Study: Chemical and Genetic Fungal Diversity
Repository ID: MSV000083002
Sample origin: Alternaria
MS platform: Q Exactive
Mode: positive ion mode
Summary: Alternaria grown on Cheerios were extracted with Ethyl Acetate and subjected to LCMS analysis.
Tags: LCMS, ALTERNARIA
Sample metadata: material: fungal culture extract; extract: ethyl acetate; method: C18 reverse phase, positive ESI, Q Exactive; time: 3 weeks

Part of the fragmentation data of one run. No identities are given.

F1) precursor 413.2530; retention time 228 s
71.0491(4450) | 81.0697(6537) | 86.0962(9999) | 93.0698(4917) | 95.0490(3796) | 95.0854(7250) | 107.0853(9379) | 109.1010(7470) | 111.0439(3496) | 113.0960(3791) | 119.0853(4909) | 121.1009(5292) | 123.0439(4914) | 123.0802(4314) | 125.0959(5663) | 127.1116(3742) | 132.1017(7958) | 133.1009(5039) | 135.1165(4536) | 139.0388(6020) | 143.1064(5351) | 145.1009(7314) | 147.1164(4602) | 149.1323(4101) | 153.0544(4858) | 159.1165(4104) | 187.1478(6254) | 189.1270(3764) | 205.1584(3674) | 230.1019(6445) | 231.1376(7162) | 240.0863(3967) | 327.1946(3806) | 359.2210(4292) | 394.2224(6264) | 395.2372(3925)

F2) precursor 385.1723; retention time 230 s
163.0362(1008) | 203.1039(2235) | 204.1072(426) | 343.1506(9745) | 344.1540(3127) | 345.1570(263) | 385.1718(9999)

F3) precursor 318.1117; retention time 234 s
143.0852(219) | 145.1009(214) | 148.0753(694) | 157.1008(532) | 161.0957(1238) | 175.1113(633) | 211.0631(201) | 229.0737(217) | 236.0574(370) | 254.0692(1362) | 255.1370(304) | 272.0800(9999) | 273.0833(616) | 277.0849(251) | 283.1322(290) | 290.0905(2438) | 295.0957(1133) | 301.1421(426)

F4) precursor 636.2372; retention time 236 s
124.0391(397) | 138.0910(256) | 180.1015(566) | 278.0496(1359) | 362.0700(181) | 401.0811(216) | 415.1339(154) | 439.1332(1586) | 440.1361(321) | 442.0838(666) | 456.1494(498) | 457.1437(6830) | 458.1461(1077) | 472.1305(253) | 579.1679(163) | 636.2376(9999)

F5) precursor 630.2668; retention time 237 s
236.0574(294) | 254.0691(788) | 272.0800(6381) | 273.0832(339) | 290.0905(1692) | 295.0956(627) | 433.1632(9999) | 434.1662(1158) | 451.1738(836) | 474.1895(474)

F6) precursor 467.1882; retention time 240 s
171.0260(314) | 198.1123(269) | 257.1507(305) | 275.1613(202) | 319.1508(9999) | 320.1542(1155) | 337.1611(246) | 426.1149(496) | 435.1979(432) | 449.2171(742) | 467.1833(6088)

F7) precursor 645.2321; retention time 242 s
220.9735(215) | 243.0437(569) | 314.0566(856) | 336.0031(1579) | 345.0156(532) | 350.0544(240) | 374.0550(360) | 392.0654(9999) | 393.0688(1008) | 448.1279(9672) | 449.1312(1356)

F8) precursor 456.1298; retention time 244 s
180.1015(467) | 202.9632(784) | 220.9739(3979) | 230.9696(287) | 234.0547(288) | 243.9897(612) | 260.0336(2563) | 261.0390(303) | 276.0542(241) | 277.0560(259) | 278.0448(9999) | 279.0476(577) | 288.0397(579) | 301.0602(1525) | 362.0702(218) | 382.0575(268) | 400.0682(1256) | 401.0750(203) | 439.1333(476) | 456.1308(4128)

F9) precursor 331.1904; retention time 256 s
71.0491(847) | 81.0698(1063) | 87.0439(1612) | 95.0490(1210) | 95.0854(1478) | 105.0697(874) | 107.0853(1379) | 109.0647(2779) | 109.1011(943) | 119.0853(1203) | 123.0438(1299) | 131.0854(1405) | 133.1010(2097) | 141.0544(1059) | 145.1009(2504) | 147.1167(973) | 157.1010(1467) | 159.1164(1077) | 171.1164(928) | 173.0965(1027) | 173.1322(9999) | 185.1320(847) | 187.1479(2452) | 191.1428(1342) | 211.1115(1094) | 215.1426(1768) | 221.1157(947) | 253.1582(966) | 267.1739(1097) | 272.0914(1768) | 273.1482(1022) | 285.1847(1132) | 289.1797(902) | 295.1687(1871) | 303.0646(1389) | 313.1797(4087)

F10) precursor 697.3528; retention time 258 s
261.1457(1516) | 319.1509(865) | 343.1620(338) | 401.1924(9999) | 402.1958(1311)

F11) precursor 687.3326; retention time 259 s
215.1271(206) | 319.1509(1944) | 359.1457(5317) | 360.1489(597) | 391.1717(9999) | 392.1749(1150)

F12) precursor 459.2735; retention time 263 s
81.0698(532) | 85.0647(1665) | 95.0490(539) | 95.0854(912) | 109.1011(607) | 113.0595(1254) | 119.0853(561) | 121.0646(733) | 123.0802(1809) | 133.1010(538) | 145.1009(828) | 159.1165(536) | 161.0957(623) | 173.0958(1177) | 229.1584(566) | 243.1378(548) | 261.1846(618) | 281.1534(726) | 305.1741(925) | 307.1649(948) | 309.1840(1806) | 311.1993(1132) | 327.1951(1442) | 333.1843(550) | 335.1997(1468) | 355.1900(970) | 387.2297(1006) | 396.2156(700) | 405.2409(3764) | 406.2416(845) | 414.2271(655) | 423.2520(9999) | 424.2557(2008) | 441.2621(3796) | 442.2697(626) | 459.2803(6249)

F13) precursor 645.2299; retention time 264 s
180.1013(218) | 334.9950(249) | 336.0032(1595) | 345.0157(633) | 350.0550(238) | 374.0548(374) | 392.0655(9999) | 393.0683(1043) | 448.1280(9628) | 449.1310(1305)

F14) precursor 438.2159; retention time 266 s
81.0697(225) | 107.0854(211) | 109.1010(236) | 121.1010(205) | 125.0207(1771) | 173.0954(230) | 317.1715(9999) | 318.1750(3098) | 319.1775(251) | 401.1924(9901) | 402.1957(4101) | 403.1991(419) | 419.2028(3535) | 420.2056(1465) | 438.2137(1808)

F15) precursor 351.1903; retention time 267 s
86.0962(1627) | 101.0596(1634) | 119.0854(1853) | 121.1010(858) | 133.1010(1954) | 142.0862(1010) | 145.1009(986) | 154.0860(1382) | 156.1017(1324) | 161.0958(3559) | 163.1114(1385) | 175.1114(1522) | 177.1271(1171) | 179.1064(1285) | 180.1013(1509) | 193.1215(1197) | 194.1169(1255) | 220.0964(912) | 222.1121(1562) | 237.1270(1089) | 241.1219(1135) | 255.1375(1704) | 265.1215(1101) | 273.1540(1152) | 283.1323(1846) | 291.1703(1203) | 301.1430(1515) | 305.0797(1107) | 306.1696(897) | 309.1801(7929) | 311.1958(2251) | 315.1637(1180) | 319.1534(1319) | 333.0751(2854) | 333.1792(9999) | 334.1827(1136)

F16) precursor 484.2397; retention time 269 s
178.0835(275) | 273.0840(276) | 274.0918(3171) | 275.0949(209) | 301.1152(569) | 329.1463(4372) | 330.1538(9999) | 331.1577(995) | 484.2411(7695)

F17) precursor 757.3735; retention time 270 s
125.0208(345) | 163.0363(256) | 203.1039(554) | 317.1716(4714) | 318.1749(479) | 343.1511(1979) | 344.1541(392) | 377.1275(249) | 392.0652(470) | 401.1924(5546) | 402.1959(743) | 419.2050(2138) | 420.2080(283) | 436.1991(475) | 437.2144(9999) | 438.2175(1677) | 448.1281(504)

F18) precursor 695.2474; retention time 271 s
235.0407(1343) | 252.0442(229) | 253.0515(736) | 267.0310(8280) | 268.0341(790) | 276.0682(328) | 310.0635(352) | 311.0710(421) | 329.0826(1683) | 330.0865(315) | 334.0133(225) | 339.0666(364) | 343.0612(434) | 356.0695(2053) | 357.0762(2199) | 358.0804(394) | 374.0801(1680) | 375.0876(9296) | 376.0909(1587) | 392.0941(238) | 393.0985(9999) | 394.1016(1683) | 416.1143(1064) | 417.1187(201) | 496.1157(231) | 512.1119(418) | 513.1129(216) | 514.1274(1952) | 515.1323(1184) | 536.1837(228) | 554.1942(522) | 555.2009(701) | 676.2294(592) | 677.2341(426) | 695.2475(7875)

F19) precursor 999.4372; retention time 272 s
237.0793(819) | 255.0897(496) | 359.1153(2272) | 360.1180(200) | 377.1261(7231) | 378.1296(621) | 395.1370(390) | 400.1418(1053) | 499.1634(359) | 539.2297(457) | 679.2756(9999) | 680.2791(1734)

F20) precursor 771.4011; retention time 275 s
357.1776(9999) | 358.1807(1273) | 359.1467(364) | 391.1717(453) | 401.1938(355) | 403.2080(289) | 437.2148(7402) | 438.2178(1153)

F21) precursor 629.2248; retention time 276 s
212.9712(1471) | 228.0590(640) | 230.9821(1681) | 270.0416(1422) | 272.0485(851) | 274.0643(2097) | 276.0799(2213) | 288.0515(685) | 290.0591(704) | 292.0747(660) | 294.0906(1836) | 304.9972(1660) | 308.0697(768) | 309.0778(617) | 332.9922(6396) | 333.0591(823) | 351.0034(961) | 351.0736(799) | 362.0675(657) | 368.1060(1041) | 378.0615(1186) | 389.0545(5092) | 390.0607(1543) | 396.1012(2558) | 407.0651(9999) | 408.0705(2203) | 414.1114(5185) | 415.1146(799) | 425.0750(655) | 432.1219(7904) | 433.1266(1196) | 448.0907(1288) | 455.1787(809) | 473.1850(5644) | 474.1902(882) | 629.2255(9521)

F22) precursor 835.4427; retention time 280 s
401.1926(813) | 403.2091(252) | 419.1752(1094) | 419.2042(685) | 439.2303(9999) | 440.2335(1848)

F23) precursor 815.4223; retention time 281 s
392.0656(272) | 399.1878(9999) | 400.1906(1638) | 401.1923(4257) | 402.1956(794) | 417.1891(662) | 418.1913(519) | 419.2069(5493) | 420.2051(756) | 439.2302(4421) | 440.2335(590) | 448.1282(232)

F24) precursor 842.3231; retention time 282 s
121.1010(389) | 221.1530(353) | 228.0589(371) | 245.1526(315) | 274.0645(570) | 276.0801(433) | 294.0907(362) | 336.0032(890) | 359.1849(470) | 374.0547(301) | 377.2021(3132) | 378.2054(297) | 390.0706(382) | 392.0655(7001) | 393.0685(1057) | 399.1879(9999) | 400.1912(2529) | 401.1930(405) | 402.1109(331) | 419.1713(352) | 430.1060(1038) | 431.1117(410) | 446.1335(418) | 447.1961(1235) | 448.1278(7162) | 449.1297(1600) | 465.2014(1258) | 466.2052(324) | 467.1964(296) | 473.1848(2179) | 474.1880(381) | 543.1906(492) | 544.1976(573) | 627.2115(1094) | 628.2157(310) | 645.2401(637)

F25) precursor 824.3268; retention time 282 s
336.0031(1316) | 345.0157(489) | 374.0548(442) | 391.0572(224) | 392.0653(9999) | 393.0682(1187) | 399.1877(598) | 447.1215(332) | 448.1277(8681) | 449.1310(1291) | 627.2221(292) | 628.2286(1470) | 629.2318(311) | 824.3262(1575)

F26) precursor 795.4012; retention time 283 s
399.1878(9999) | 400.1909(1562) | 401.1924(583) | 419.1760(1188)

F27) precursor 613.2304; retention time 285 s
108.0932(515) | 121.1009(556) | 134.1088(922) | 204.1505(857) | 228.0590(1143) | 230.0747(1027) | 272.0486(1327) | 274.0644(4108) | 276.0800(4943) | 277.0844(572) | 284.0486(512) | 288.0804(519) | 290.0592(1168) | 292.0744(822) | 294.0906(3288) | 302.0590(697) | 307.0129(4934) | 308.0697(1174) | 317.1064(751) | 335.0077(2910) | 352.1116(1485) | 363.0753(1166) | 370.1216(1286) | 380.1087(909) | 391.0702(6528) | 392.0764(2262) | 398.1162(3708) | 399.1187(527) | 414.1110(501) | 416.1269(9999) | 417.1302(1445) | 432.0964(647) | 455.1739(1016) | 473.1847(7563) | 474.1879(1334) | 613.2308(5180)

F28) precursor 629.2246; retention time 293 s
55.9346(483) | 86.0962(658) | 147.0801(600) | 147.1167(369) | 228.0591(646) | 242.0748(1011) | 244.0903(410) | 270.0398(360) | 272.0489(1205) | 274.0643(1538) | 286.0638(749) | 288.0489(375) | 288.0802(1423) | 290.0953(1708) | 292.0749(1811) | 304.0755(455) | 306.0896(764) | 307.0212(410) | 308.1059(1206) | 309.1086(368) | 315.0919(474) | 316.0751(373) | 317.0464(424) | 331.1234(404) | 368.1065(491) | 370.1223(372) | 386.1164(583) | 396.1002(497) | 404.1273(1363) | 409.0810(517) | 414.1111(2617) | 432.1216(9999) | 433.1221(1788) | 473.1467(1333) | 611.2169(383) | 629.2263(638)

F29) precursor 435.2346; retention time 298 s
81.0699(295) | 95.0490(262) | 95.0854(260) | 102.0548(345) | 107.0852(257) | 109.1009(225) | 119.0854(244) | 120.0654(379) | 121.1011(258) | 133.1011(264) | 145.1008(211) | 147.1167(259) | 159.1166(235) | 179.0312(628) | 245.1521(243) | 247.1665(1279) | 261.1454(701) | 271.2049(276) | 317.1716(218) | 355.1873(712) | 359.2209(234) | 371.1812(574) | 373.2383(272) | 378.0502(444) | 379.0528(1356) | 385.1983(291) | 393.0706(216) | 399.1745(2773) | 399.2151(358) | 400.1767(416) | 402.1948(483) | 403.2082(7924) | 404.2111(1176) | 416.2487(240) | 417.1866(9999) | 418.1895(1531)

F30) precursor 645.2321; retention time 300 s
228.0591(271) | 242.0736(240) | 263.1637(317) | 270.0423(208) | 272.0490(366) | 274.0645(704) | 276.0800(465) | 286.0630(248) | 288.0478(235) | 288.0800(358) | 290.0591(225) | 290.0952(479) | 292.0747(449) | 294.0913(231) | 308.1057(387) | 316.0743(221) | 325.0589(256) | 336.0033(1310) | 345.0158(560) | 350.0537(230) | 374.0540(363) | 384.1020(211) | 392.0654(8485) | 393.0682(790) | 402.1118(266) | 412.0932(402) | 419.0885(215) | 430.1058(2071) | 431.1093(316) | 448.1268(9999) | 449.1298(1352) | 466.1250(211) | 473.1848(429) | 544.1976(240) | 545.2051(204) | 627.2113(368)

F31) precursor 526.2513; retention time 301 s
178.0836(365) | 274.0919(2301) | 301.1156(351) | 329.1464(5092) | 330.1540(9999) | 331.1577(945) | 371.1551(434) | 466.2301(879) | 484.2407(6645) | 485.2433(875) | 526.2513(7114)

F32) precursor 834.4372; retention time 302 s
210.0368(250) | 394.1978(1229) | 401.1925(2439) | 402.1961(356) | 417.2458(308) | 418.2470(216) | 419.1766(4812) | 419.2405(2474) | 420.1788(524) | 438.2239(9999) | 439.2272(1687)

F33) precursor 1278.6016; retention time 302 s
332.0803(388) | 336.0029(773) | 345.0156(282) | 350.0546(279) | 374.0556(219) | 390.0703(248) | 392.0652(8202) | 393.0679(729) | 394.0438(496) | 425.1269(743) | 426.1336(216) | 446.1331(287) | 448.1281(9999) | 449.1320(1015) | 469.1531(1442) | 470.1568(201) | 534.1892(526) | 549.2298(369) | 561.2105(584) | 576.2263(1389) | 577.2309(240) | 589.1974(316) | 604.2213(1881) | 605.2249(321) | 622.2310(3825) | 623.2346(721) | 648.2470(275) | 666.2578(4585) | 667.2604(798) | 863.3610(436)

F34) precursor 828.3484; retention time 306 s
267.1698(830) | 295.1642(864) | 336.0033(1291) | 345.0161(456) | 374.0549(362) | 378.0497(370) | 390.0699(507) | 392.0655(9193) | 393.0682(2042) | 394.0707(444) | 394.1973(932) | 398.1164(674) | 399.1851(2173) | 400.1896(1244) | 401.1928(2084) | 402.1954(414) | 413.1994(660) | 414.1865(967) | 416.1270(1542) | 417.1906(339) | 419.2014(2561) | 420.1781(907) | 420.2076(466) | 431.2032(1120) | 433.2143(360) | 434.1169(516) | 438.2240(6406) | 439.2273(716) | 446.1331(528) | 448.1279(9999) | 449.1306(2549) | 450.1326(570) | 451.2270(447) | 595.2198(368) | 613.2307(1265) | 631.2364(296)

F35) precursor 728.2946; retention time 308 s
107.0853(202) | 121.1010(372) | 122.1089(432) | 230.9823(213) | 242.0747(2173) | 243.0775(204) | 244.0904(2185) | 245.0937(207) | 246.0697(635) | 274.0639(205) | 286.0641(815) | 288.0794(1753) | 289.0839(201) | 290.0957(7602) | 291.0987(691) | 304.0750(396) | 306.0864(342) | 308.1062(9999) | 309.1094(1001) | 331.1221(2700) | 332.1247(342) | 334.0855(318) | 336.0031(1092) | 345.0155(264) | 374.0555(296) | 392.0656(7514) | 393.0688(800) | 417.1892(228) | 448.1281(6669) | 449.1309(1082) | 472.1770(244) | 487.2007(5668) | 488.2038(944) | 531.1905(7050) | 532.1937(1194)

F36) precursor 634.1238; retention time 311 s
298.0507(330) | 314.0475(206) | 326.0458(232) | 342.0422(715) | 370.0369(1267) | 381.0527(671) | 399.0631(355) | 427.0582(3877) | 428.0619(610) | 445.0687(9999) | 446.0723(1389)

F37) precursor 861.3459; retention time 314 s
308.1756(462) | 336.0031(1212) | 345.0196(429) | 374.0549(393) | 390.0703(361) | 392.0654(9374) | 393.0683(1313) | 399.1783(534) | 401.1919(632) | 411.0610(438) | 413.0778(1338) | 417.1942(565) | 419.1713(387) | 431.2019(360) | 432.1225(365) | 433.1252(439) | 433.2173(691) | 434.1274(349) | 446.1330(356) | 448.1278(9101) | 449.1307(1564) | 449.2091(419) | 450.1324(370) | 451.2276(540) | 531.1932(643) | 546.2180(480) | 547.2010(392) | 559.1878(723) | 563.1957(417) | 574.2108(9999) | 575.2137(1889) | 602.2057(1699) | 603.2095(329) | 620.2161(1402) | 664.2423(6425) | 665.2451(1280)

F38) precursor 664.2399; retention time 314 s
163.0625(206) | 265.1584(206) | 280.1815(373) | 293.1525(343) | 308.1761(449) | 328.0134(341) | 344.9923(314) | 356.0078(239) | 369.0515(200) | 401.0544(487) | 411.0619(668) | 412.0668(291) | 413.0780(1540) | 504.1841(212) | 531.1949(732) | 532.1956(231) | 546.2173(411) | 547.2041(396) | 559.1882(720) | 560.1999(242) | 563.1954(399) | 574.2109(9999) | 575.2139(2082) | 602.2062(1327) | 603.2100(296) | 664.2418(2143)

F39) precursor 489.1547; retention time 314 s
278.9817(358) | 334.9948(346) | 336.0029(2102) | 345.0155(969) | 350.0545(405) | 374.0548(553) | 391.0569(264) | 392.0651(9999) | 393.0680(1120) | 448.1275(7333) | 449.1306(1090) | 470.2773(204)

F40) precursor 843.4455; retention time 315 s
336.0031(217) | 392.0655(1452) | 393.0681(481) | 401.1924(8466) | 402.1958(1128) | 433.2186(9999) | 434.2220(1384) | 438.2238(857) | 448.1279(1564) | 449.1304(644)
